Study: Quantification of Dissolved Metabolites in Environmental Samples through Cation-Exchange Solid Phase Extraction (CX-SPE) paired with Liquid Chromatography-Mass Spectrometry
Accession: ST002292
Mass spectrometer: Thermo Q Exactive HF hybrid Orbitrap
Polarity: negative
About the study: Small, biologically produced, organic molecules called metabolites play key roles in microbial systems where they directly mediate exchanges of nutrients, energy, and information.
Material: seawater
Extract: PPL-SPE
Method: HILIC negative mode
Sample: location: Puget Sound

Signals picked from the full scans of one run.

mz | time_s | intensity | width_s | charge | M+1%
189.089 | 1247 | 4.1e4 | 13 | - | -
170.057 | 1247 | 4.0e4 | 10 | - | -
198.078 | 1248 | 2.5e5 | 101 | - | -
140.046 | 1248 | 2.4e5 | 71 | - | -
114.019 | 1248 | 2.3e5 | 186 | - | -
96.056 | 1248 | 2.3e5 | 137 | - | -
201.078 | 1248 | 2.2e5 | 63 | - | -
135.056 | 1248 | 2.2e5 | 71 | - | -
94.004 | 1248 | 1.9e5 | 11 | - | -
193.073 | 1248 | 1.9e5 | 69 | - | -
228.089 | 1248 | 1.8e5 | 63 | - | -
179.057 | 1248 | 1.8e5 | 41 | - | -
134.071 | 1248 | 1.7e5 | 100 | - | -
205.073 | 1248 | 1.7e5 | 72 | - | -
165.078 | 1248 | 1.5e5 | 72 | - | -
135.067 | 1248 | 1.4e5 | 19 | - | -
92.032 | 1248 | 1.3e5 | 72 | - | -
183.067 | 1248 | 1.2e5 | 86 | - | -
143.035 | 1248 | 1.1e5 | 69 | - | -
207.089 | 1248 | 9.8e4 | 34 | - | -
94.040 | 1248 | 9.7e4 | 20 | - | -
117.045 | 1248 | 8.8e4 | 105 | - | -
96.019 | 1248 | 6.0e4 | 85 | - | -
160.070 | 1248 | 5.3e4 | 28 | - | -
131.061 | 1248 | 5.1e4 | 68 | - | -
227.105 | 1248 | 5.0e4 | 34 | - | -
271.095 | 1248 | 5.0e4 | 16 | - | -
163.070 | 1248 | 4.9e4 | 54 | - | -
139.014 | 1248 | 4.7e4 | 98 | - | -
242.176 | 1248 | 4.0e4 | 32 | - | -
285.111 | 1248 | 3.7e4 | 35 | - | -
150.049 | 1248 | 3.7e4 | 18 | - | -
178.081 | 1248 | 3.7e4 | 20 | - | -
138.030 | 1249 | 2.2e5 | 71 | - | -
210.078 | 1249 | 1.7e5 | 178 | - | -
142.040 | 1249 | 1.3e5 | 85 | - | -
218.068 | 1249 | 1.0e5 | 25 | - | -
95.060 | 1249 | 9.0e4 | 77 | - | -
122.071 | 1249 | 8.1e4 | 63 | - | -
220.084 | 1249 | 7.9e4 | 46 | - | -
123.067 | 1249 | 7.3e4 | 34 | - | -
188.094 | 1249 | 7.2e4 | 43 | - | -
109.941 | 1249 | 6.7e4 | 45 | - | -
231.100 | 1249 | 5.7e4 | 49 | - | -
253.085 | 1249 | 5.4e4 | 44 | - | -
269.116 | 1249 | 5.3e4 | 37 | - | -
282.111 | 1249 | 4.9e4 | 33 | - | -
188.065 | 1249 | 4.2e4 | 36 | - | -
204.078 | 1249 | 4.1e4 | 40 | - | -
82.960 | 1249 | 3.9e4 | 8 | - | -
188.057 | 1250 | 1.7e5 | 87 | - | -
151.051 | 1250 | 1.6e5 | 85 | - | -
185.083 | 1250 | 1.5e5 | 184 | - | -
117.020 | 1250 | 1.4e5 | 17 | - | -
144.975 | 1250 | 1.0e5 | 317 | - | -
217.073 | 1250 | 9.7e4 | 27 | - | -
116.034 | 1250 | 9.5e4 | 52 | - | -
164.065 | 1250 | 8.9e4 | 71 | - | -
127.014 | 1250 | 7.2e4 | 17 | - | -
189.041 | 1250 | 6.8e4 | 22 | - | -
66.017 | 1250 | 5.8e4 | 39 | - | -
436.835 | 1250 | 5.3e4 | 51 | - | -
235.084 | 1250 | 4.8e4 | 36 | - | -
141.020 | 1250 | 3.8e4 | 41 | - | -
102.019 | 1251 | 4.4e4 | 58 | - | -
185.046 | 1252 | 9.0e4 | 38 | - | -
118.008 | 1252 | 6.5e4 | 133 | - | -
212.133 | 1252 | 5.3e4 | 44 | - | -
418.867 | 1253 | 4.7e4 | 56 | - | -
143.071 | 1253 | 3.9e4 | 11 | - | -
148.112 | 1253 | 3.7e4 | 76 | - | -
61.002 | 1256 | 1.6e5 | 5 | - | -
174.042 | 1256 | 5.3e4 | 9 | - | -
142.061 | 1256 | 5.0e4 | 30 | - | -
239.069 | 1256 | 4.1e4 | 6 | - | -
206.163 | 1256 | 3.9e4 | 42 | - | -
160.062 | 1257 | 1.4e5 | 71 | - | -
224.094 | 1257 | 5.5e4 | 57 | - | -
181.051 | 1257 | 4.9e4 | 78 | - | -
195.088 | 1257 | 4.1e4 | 47 | - | -
244.084 | 1258 | 7.7e4 | 72 | - | -
122.024 | 1258 | 7.0e4 | 7 | - | -
186.067 | 1258 | 6.1e4 | 64 | - | -
251.105 | 1258 | 5.2e4 | 67 | - | -
149.071 | 1258 | 5.2e4 | 33 | - | -
254.105 | 1258 | 4.8e4 | 50 | - | -
178.934 | 1258 | 3.8e4 | 19 | - | -
249.089 | 1258 | 3.6e4 | 9 | - | -
334.897 | 1259 | 1.7e5 | 173 | - | -
76.990 | 1259 | 6.6e4 | 53 | - | -
125.071 | 1259 | 6.4e4 | 54 | - | -
370.864 | 1259 | 6.0e4 | 82 | - | -
228.070 | 1259 | 5.8e4 | 46 | - | -
200.094 | 1260 | 1.3e5 | 79 | - | -
286.923 | 1260 | 5.4e4 | 25 | - | -
192.089 | 1260 | 4.9e4 | 70 | - | -
211.912 | 1260 | 4.4e4 | 11 | - | -
170.057 | 1260 | 3.9e4 | 9 | - | -
111.008 | 1260 | 3.7e4 | 18 | - | -
61.017 | 1261 | 2.6e5 | 6 | - | -
147.019 | 1261 | 8.1e4 | 72 | - | -
170.996 | 1261 | 4.0e4 | 45 | - | -
84.990 | 1261 | 3.6e4 | 21 | - | -
166.957 | 1262 | 1.5e5 | 385 | - | -
129.045 | 1262 | 4.6e4 | 89 | - | -
143.071 | 1262 | 3.8e4 | 32 | - | -
99.008 | 1263 | 3.9e4 | 5 | - | -
61.027 | 1264 | 7.8e4 | 23 | - | -
119.048 | 1264 | 4.4e4 | 103 | - | -
350.870 | 1265 | 5.7e4 | 37 | - | -
143.046 | 1265 | 4.5e4 | 20 | - | -
400.868 | 1266 | 1.3e5 | 113 | - | -
117.020 | 1267 | 1.2e5 | 14 | - | -
140.965 | 1267 | 9.2e4 | 215 | - | -
84.044 | 1267 | 6.0e4 | 10 | - | -
125.899 | 1267 | 5.3e4 | 16 | - | -
190.081 | 1267 | 5.2e4 | 82 | - | -
440.861 | 1267 | 5.0e4 | 137 | - | -
92.013 | 1268 | 6.5e4 | 25 | - | -
61.036 | 1268 | 5.7e4 | 43 | - | -
61.017 | 1269 | 1.1e5 | 11 | - | -
129.055 | 1269 | 5.8e4 | 133 | - | -
212.133 | 1269 | 4.5e4 | 8 | - | -
149.083 | 1269 | 4.4e4 | 110 | - | -
188.065 | 1269 | 3.7e4 | 11 | - | -
129.091 | 1270 | 5.9e4 | 38 | - | -
256.084 | 1270 | 5.3e4 | 9 | - | -
227.449 | 1270 | 5.3e4 | 39 | - | -
93.019 | 1270 | 4.8e4 | 13 | - | -
242.069 | 1270 | 3.9e4 | 19 | - | -
90.970 | 1272 | 2.3e5 | 297 | - | -
246.930 | 1272 | 1.3e5 | 91 | - | -
352.895 | 1272 | 5.3e4 | 63 | - | -
232.925 | 1273 | 8.4e4 | 185 | - | -
61.027 | 1273 | 8.0e4 | 16 | - | -
208.934 | 1273 | 7.3e4 | 114 | - | -
268.925 | 1273 | 1.0e5 | 107 | - | -
303.903 | 1275 | 4.5e4 | 26 | - | -
114.055 | 1275 | 3.8e4 | 23 | - | -
178.933 | 1275 | 3.7e4 | 20 | - | -
114.935 | 1276 | 7.9e4 | 49 | - | -
294.904 | 1277 | 2.6e5 | 198 | - | -
61.115 | 1277 | 2.0e5 | 35 | - | -
110.024 | 1277 | 1.3e5 | 64 | - | -
101.060 | 1277 | 1.3e5 | 276 | - | -
232.084 | 1277 | 1.2e5 | 72 | - | -
174.078 | 1277 | 1.2e5 | 60 | - | -
243.100 | 1277 | 1.0e5 | 27 | - | -
168.041 | 1277 | 9.6e4 | 20 | - | -
93.019 | 1277 | 6.2e4 | 5 | - | -
257.116 | 1277 | 5.6e4 | 67 | - | -
227.069 | 1277 | 5.5e4 | 6 | - | -
61.010 | 1277 | 5.1e4 | 9 | - | -
212.874 | 1277 | 5.0e4 | 39 | - | -
68.024 | 1277 | 4.7e4 | 18 | - | -
229.073 | 1277 | 4.7e4 | 72 | - | -
238.109 | 1277 | 4.6e4 | 38 | - | -
207.052 | 1277 | 4.6e4 | 48 | - | -
61.003 | 1277 | 4.6e4 | 23 | - | -
143.045 | 1277 | 4.5e4 | 22 | - | -
273.111 | 1277 | 3.8e4 | 6 | - | -
84.990 | 1277 | 3.7e4 | 16 | - | -
186.042 | 1277 | 3.7e4 | 12 | - | -
157.011 | 1278 | 6.8e4 | 25 | - | -
211.280 | 1278 | 5.3e4 | 37 | - | -
187.098 | 1278 | 4.6e4 | 100 | - | -
149.071 | 1278 | 4.4e4 | 15 | - | -
125.054 | 1278 | 4.3e4 | 18 | - | -
189.089 | 1278 | 3.6e4 | 16 | - | -
180.926 | 1279 | 4.5e4 | 28 | - | -
133.013 | 1279 | 4.3e4 | 20 | - | -
121.059 | 1280 | 8.1e4 | 17 | - | -
61.998 | 1280 | 7.8e4 | 126 | - | -
92.049 | 1281 | 2.0e5 | 393 | - | -
99.008 | 1281 | 5.7e4 | 14 | - | -
146.965 | 1281 | 4.6e4 | 82 | - | -
214.081 | 1282 | 1.9e5 | 53 | - | -
126.030 | 1282 | 1.2e5 | 73 | - | -
148.062 | 1282 | 6.7e4 | 57 | - | -
167.046 | 1282 | 5.6e4 | 51 | - | -
212.017 | 1282 | 5.4e4 | 23 | - | -
216.053 | 1282 | 3.7e4 | 6 | - | -
135.019 | 1283 | 1.4e5 | 74 | - | -
154.061 | 1283 | 1.3e5 | 29 | - | -
215.068 | 1283 | 5.1e4 | 66 | - | -
139.050 | 1284 | 2.4e5 | 59 | - | -
127.050 | 1284 | 2.4e5 | 59 | - | -
67.029 | 1284 | 2.3e5 | 58 | - | -
173.083 | 1284 | 2.3e5 | 101 | - | -
84.019 | 1284 | 2.1e5 | 65 | - | -
178.062 | 1284 | 2.0e5 | 57 | - | -
93.033 | 1284 | 1.6e5 | 276 | - | -
135.030 | 1284 | 1.6e5 | 86 | - | -
146.054 | 1284 | 1.4e5 | 11 | - | -
151.062 | 1284 | 1.3e5 | 72 | - | -
99.055 | 1284 | 1.2e5 | 66 | - | -
115.029 | 1284 | 1.1e5 | 69 | - | -
241.085 | 1284 | 1.1e5 | 29 | - | -
162.078 | 1284 | 1.0e5 | 72 | - | -
203.057 | 1284 | 1.0e5 | 72 | - | -
